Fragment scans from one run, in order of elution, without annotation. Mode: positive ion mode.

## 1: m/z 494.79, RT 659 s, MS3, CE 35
274.9171|0.06
342.9522|0.12
359.0377|1.00
410.1060|0.05
410.8524|0.67
426.8232|0.85
449.0367|0.26

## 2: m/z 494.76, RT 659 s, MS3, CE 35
274.6037|0.10
342.8187|0.20
358.8149|0.33
410.6621|1.00
426.7141|0.60
449.0221|0.07

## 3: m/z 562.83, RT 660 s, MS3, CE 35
274.8104|0.08
410.3681|0.16
411.0926|0.29
426.6816|0.16
478.8147|1.00
494.8137|0.86
516.8951|0.20

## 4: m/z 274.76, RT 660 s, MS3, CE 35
122.8437|0.17
190.8566|1.00
206.8166|0.53

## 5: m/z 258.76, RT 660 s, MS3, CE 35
122.9092|0.68
190.8928|1.00

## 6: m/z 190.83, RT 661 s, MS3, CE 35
122.8501|1.00

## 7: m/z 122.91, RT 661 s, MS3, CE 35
80.8054|1.00

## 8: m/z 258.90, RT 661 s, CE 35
122.8908|0.79
190.7938|1.00

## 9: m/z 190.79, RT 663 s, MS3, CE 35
122.7722|1.00

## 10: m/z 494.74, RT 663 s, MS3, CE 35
258.7474|0.08
274.7086|0.11
342.6766|0.19
358.8581|0.36
410.7115|1.00
426.7062|0.56

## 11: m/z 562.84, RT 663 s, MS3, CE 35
410.8211|0.31
426.6357|0.25
478.8570|1.00
494.8959|0.67
516.9332|0.22

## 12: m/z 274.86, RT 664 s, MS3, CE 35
122.8553|0.18
190.7821|1.00
206.7869|0.68

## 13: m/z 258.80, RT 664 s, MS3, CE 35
122.8454|0.82
190.8473|1.00

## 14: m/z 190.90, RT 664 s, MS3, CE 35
122.8889|1.00

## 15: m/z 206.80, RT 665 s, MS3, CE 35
122.8354|1.00

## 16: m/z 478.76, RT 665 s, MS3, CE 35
258.7963|0.11
274.8617|0.09
326.6705|0.10
342.8364|0.58
394.7728|0.80
410.8053|1.00

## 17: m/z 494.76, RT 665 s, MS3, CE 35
342.7167|0.20
358.9193|0.35
410.8120|1.00
426.8612|0.66
449.0819|0.10

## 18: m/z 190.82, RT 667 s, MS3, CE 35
122.8944|1.00

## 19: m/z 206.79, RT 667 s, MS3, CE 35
122.8301|1.00

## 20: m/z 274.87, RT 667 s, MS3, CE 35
122.8682|0.26
190.8650|1.00
206.8385|0.60

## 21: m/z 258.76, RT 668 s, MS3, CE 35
122.8126|0.58
174.9613|0.06
190.8682|1.00

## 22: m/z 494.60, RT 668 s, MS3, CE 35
274.6314|0.20
326.5795|0.07
342.7845|0.40
358.6717|0.36
410.0874|0.19
410.8669|1.00
426.7487|0.53

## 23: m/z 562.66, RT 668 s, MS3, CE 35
209.9248|0.10
399.0515|0.11
426.6512|0.11
476.7927|0.24
478.7100|1.00
495.0383|0.30
544.7570|0.22

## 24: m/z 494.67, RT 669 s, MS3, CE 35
274.9181|0.19
336.7964|0.04
342.7672|0.24
358.9221|0.28
410.2273|0.08
410.8304|1.00
426.7083|0.35

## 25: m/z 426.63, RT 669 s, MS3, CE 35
206.8172|0.07
258.7943|0.06
274.8588|1.00
290.8434|0.48
342.9323|0.21
358.9109|0.13

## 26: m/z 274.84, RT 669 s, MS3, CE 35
122.7766|0.21
190.9340|1.00
206.8609|0.42

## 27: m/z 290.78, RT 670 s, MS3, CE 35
122.9004|0.05
206.8175|1.00

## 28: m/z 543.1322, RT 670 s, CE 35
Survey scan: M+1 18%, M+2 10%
404.7465|0.04
451.0170|0.06
458.6893|1.00
483.3122|0.17
496.7867|0.28
524.8945|0.07

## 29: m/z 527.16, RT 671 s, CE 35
202.9715|0.06
290.7198|0.06
347.2434|0.66
348.2080|0.10
365.2560|0.55
374.7491|0.05
407.2499|0.13
442.0807|0.12
442.7590|0.67
467.2356|1.00
468.2974|0.10
480.8949|0.06
509.2440|0.60
510.1884|0.10

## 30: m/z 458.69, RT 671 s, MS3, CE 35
206.8788|0.13
290.8814|1.00
323.0742|0.06
372.9151|0.21
373.9787|0.05
374.8873|0.37
399.5484|0.06

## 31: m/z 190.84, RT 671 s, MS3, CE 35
122.8742|1.00

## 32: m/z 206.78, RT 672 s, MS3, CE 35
122.8618|1.00

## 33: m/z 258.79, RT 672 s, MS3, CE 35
122.8750|0.88
190.8575|1.00

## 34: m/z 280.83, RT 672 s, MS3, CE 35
213.0276|1.00

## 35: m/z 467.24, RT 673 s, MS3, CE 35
347.2043|0.10
407.2131|1.00

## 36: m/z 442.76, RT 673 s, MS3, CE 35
206.7306|0.15
274.9144|0.15
290.7661|1.00
358.6387|0.61
374.9894|0.08

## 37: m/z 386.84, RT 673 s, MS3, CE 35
302.8602|1.00
318.8467|0.22
368.7951|0.94

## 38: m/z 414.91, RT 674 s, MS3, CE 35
156.7493|0.10
316.9113|1.00
368.8120|0.08
396.8321|0.82

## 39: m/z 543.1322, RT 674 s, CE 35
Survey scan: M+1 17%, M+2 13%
290.3554|0.37
291.0269|0.24
322.9259|0.17
362.0381|0.18
363.2175|0.16
369.0862|0.25
404.9551|0.22
407.0850|0.25
474.7517|0.17
483.1627|0.99
486.9256|0.21
497.0641|0.60
506.8335|1.00
525.1766|0.64

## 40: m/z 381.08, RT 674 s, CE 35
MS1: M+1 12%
212.9086|0.10
296.7231|1.00
334.8135|0.50

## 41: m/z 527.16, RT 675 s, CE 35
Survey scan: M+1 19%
290.7664|0.07
347.1206|0.76
358.8102|0.14
365.1636|0.43
366.2763|0.05
374.6696|0.05
407.2572|0.12
467.2634|1.00
468.2469|0.10
509.2397|0.63
510.3344|0.08

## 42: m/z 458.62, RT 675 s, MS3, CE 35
206.8028|0.11
290.8384|1.00
374.6404|0.41
412.7837|0.05

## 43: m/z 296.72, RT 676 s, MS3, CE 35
212.8527|1.00

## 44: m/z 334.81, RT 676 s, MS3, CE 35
250.8765|1.00

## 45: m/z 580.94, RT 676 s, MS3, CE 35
238.9467|0.30
256.8791|0.05
328.8610|0.06
400.8314|0.09
418.9837|0.24
461.1260|1.00
496.3912|0.06
512.8557|0.07
520.9039|0.32
534.5632|0.07

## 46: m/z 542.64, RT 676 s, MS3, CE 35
290.8815|0.05
456.7244|0.05
458.6667|1.00
496.6661|0.05

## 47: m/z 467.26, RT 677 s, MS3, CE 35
347.2495|0.15
407.1815|1.00
408.2173|0.08
449.0388|0.08

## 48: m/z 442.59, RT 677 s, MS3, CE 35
206.7628|0.08
274.7932|0.18
290.6971|1.00
358.8096|0.74
374.7211|0.06
396.8926|0.08

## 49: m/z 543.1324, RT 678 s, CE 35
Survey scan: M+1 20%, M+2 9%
290.8400|0.08
380.9974|0.09
457.7809|0.09
458.6749|1.00
483.2714|0.13

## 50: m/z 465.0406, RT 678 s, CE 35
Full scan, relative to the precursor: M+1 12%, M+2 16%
381.1250|1.00
418.9229|0.63

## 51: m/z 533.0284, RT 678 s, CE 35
366.9974|0.57
381.1240|0.87
426.1329|0.09
426.8772|0.24
486.2503|0.18
486.9084|1.00

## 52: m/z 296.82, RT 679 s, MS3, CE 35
212.9926|1.00

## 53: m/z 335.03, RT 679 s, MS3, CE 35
251.0914|1.00

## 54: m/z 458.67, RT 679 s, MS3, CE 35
206.8465|0.97
290.8120|1.00
374.6006|0.22
409.6717|0.89

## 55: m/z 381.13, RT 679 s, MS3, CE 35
209.1955|0.46
270.6919|1.00

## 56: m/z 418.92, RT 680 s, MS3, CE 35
150.9590|0.13
166.8225|0.05
178.8873|0.26
238.9782|1.00
256.8476|0.15
299.1442|0.07
328.9705|0.07
341.0859|0.13
358.6750|0.15
400.9608|0.12

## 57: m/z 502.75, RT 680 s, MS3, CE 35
323.0477|0.44
382.9612|0.57
413.1534|1.00
419.1484|0.75

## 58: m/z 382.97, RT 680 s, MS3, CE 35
178.9118|0.05
237.0077|0.09
262.7120|0.08
272.6253|0.09
292.7003|0.49
298.9970|1.00
321.3734|0.11
353.0211|0.04

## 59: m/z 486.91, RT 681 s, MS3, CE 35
231.5523|0.93
476.9662|1.00

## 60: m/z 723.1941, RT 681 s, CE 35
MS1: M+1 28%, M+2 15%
381.2209|1.00

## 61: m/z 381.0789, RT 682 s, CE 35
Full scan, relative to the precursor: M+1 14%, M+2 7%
106.1814|1.00

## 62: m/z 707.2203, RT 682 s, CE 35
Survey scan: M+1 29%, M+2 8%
365.1866|1.00

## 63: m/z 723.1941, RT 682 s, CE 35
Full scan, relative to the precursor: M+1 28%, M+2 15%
381.1636|1.00

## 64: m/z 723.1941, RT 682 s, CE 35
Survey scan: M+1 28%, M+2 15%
381.0844|0.24
381.9170|0.09
383.2979|1.00
593.4835|0.06

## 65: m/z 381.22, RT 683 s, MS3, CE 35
291.6311|1.00

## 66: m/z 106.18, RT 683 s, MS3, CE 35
84.4810|1.00

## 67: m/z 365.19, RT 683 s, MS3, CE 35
184.9722|0.06
202.9508|0.17
245.1852|0.05
305.2143|1.00
347.2631|0.51

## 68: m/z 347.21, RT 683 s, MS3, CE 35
176.7995|1.00
290.3864|0.64

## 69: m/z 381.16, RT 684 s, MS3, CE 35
321.2568|1.00

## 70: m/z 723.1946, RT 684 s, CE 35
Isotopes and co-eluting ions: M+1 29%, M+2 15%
381.0901|1.00

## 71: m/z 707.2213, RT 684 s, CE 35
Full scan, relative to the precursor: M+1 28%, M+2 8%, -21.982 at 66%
365.1724|1.00

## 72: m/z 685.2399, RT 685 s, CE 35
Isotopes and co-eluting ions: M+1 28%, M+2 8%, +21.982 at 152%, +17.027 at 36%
324.8494|0.17
342.9215|0.89
486.8179|0.15
504.9163|0.24
613.0064|0.05
648.3673|0.10
649.1418|0.20
666.2462|0.10
666.9083|1.00
667.7224|0.13

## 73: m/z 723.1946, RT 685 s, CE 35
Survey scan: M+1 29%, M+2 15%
381.0820|1.00
419.3002|0.44
525.4697|0.75
526.6740|0.18
529.4510|0.27
561.7039|0.29
635.2233|0.23
663.3034|0.14
677.7696|0.11
679.7214|0.64

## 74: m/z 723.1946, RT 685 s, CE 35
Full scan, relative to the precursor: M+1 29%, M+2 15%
381.2477|0.27
383.0784|1.00

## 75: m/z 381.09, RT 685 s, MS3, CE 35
234.7043|1.00

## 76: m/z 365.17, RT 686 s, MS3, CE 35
184.9491|0.06
203.0180|0.22
245.1387|0.05
305.2081|1.00
347.1729|0.75

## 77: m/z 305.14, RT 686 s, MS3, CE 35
244.9771|1.00

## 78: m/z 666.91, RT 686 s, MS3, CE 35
519.5211|1.00

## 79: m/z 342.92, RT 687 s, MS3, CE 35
340.3241|1.00

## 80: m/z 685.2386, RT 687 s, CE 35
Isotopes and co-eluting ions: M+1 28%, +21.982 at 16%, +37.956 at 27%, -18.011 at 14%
324.7479|0.22
342.8467|0.65
414.0889|0.27
504.9242|0.43
599.7193|0.28
649.0622|1.00
666.8488|0.75

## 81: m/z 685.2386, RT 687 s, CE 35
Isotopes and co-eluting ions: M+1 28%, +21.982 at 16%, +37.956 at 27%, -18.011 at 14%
325.1180|0.21
342.9237|0.59
486.7490|0.09
504.9182|0.20
648.8881|0.37
666.3679|0.25
666.9706|1.00

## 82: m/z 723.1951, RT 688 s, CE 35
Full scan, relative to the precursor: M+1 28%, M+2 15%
381.1838|1.00
663.4413|0.08

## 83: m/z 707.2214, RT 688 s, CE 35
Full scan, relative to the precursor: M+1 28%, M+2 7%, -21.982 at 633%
365.1459|1.00

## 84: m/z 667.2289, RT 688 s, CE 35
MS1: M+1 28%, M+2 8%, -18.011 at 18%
324.8347|0.75
343.0200|0.10
486.8193|1.00
648.3958|0.43

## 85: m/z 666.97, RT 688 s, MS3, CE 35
277.1526|1.00

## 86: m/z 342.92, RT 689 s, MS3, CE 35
162.8715|0.28
180.9206|0.05
288.6888|0.12
306.6158|0.04
324.8299|1.00

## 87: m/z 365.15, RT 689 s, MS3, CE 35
185.0355|0.05
202.9302|0.12
305.2017|1.00
347.1358|0.74

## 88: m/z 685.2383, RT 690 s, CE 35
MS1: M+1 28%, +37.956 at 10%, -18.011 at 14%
324.2811|0.09
325.0487|0.30
342.9536|0.84
486.4524|0.08
487.0752|0.18
505.0706|0.26
648.9341|0.40
666.9243|1.00

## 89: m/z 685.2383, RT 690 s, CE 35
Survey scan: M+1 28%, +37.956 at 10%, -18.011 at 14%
324.8373|0.29
342.9105|0.76
486.8396|0.20
504.8239|0.26
648.8747|0.32
666.3658|0.20
666.9944|1.00

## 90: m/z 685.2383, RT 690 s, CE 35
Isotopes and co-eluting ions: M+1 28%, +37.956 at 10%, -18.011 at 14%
325.1631|0.22
327.2913|0.28
344.9149|0.98
406.9070|0.49
505.8469|0.82
534.9569|0.16
651.0517|0.32
668.4681|0.61
669.1611|1.00

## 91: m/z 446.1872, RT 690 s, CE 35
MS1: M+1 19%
189.2462|0.20
284.1960|0.61
324.9193|0.19
342.9942|1.00

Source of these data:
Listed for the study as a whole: food metagenome, blank sample
Instrument: LTQ-FT (Thermo Fisher Scientific)
Sample: organism: food metagenome; food: Yogurt
Title: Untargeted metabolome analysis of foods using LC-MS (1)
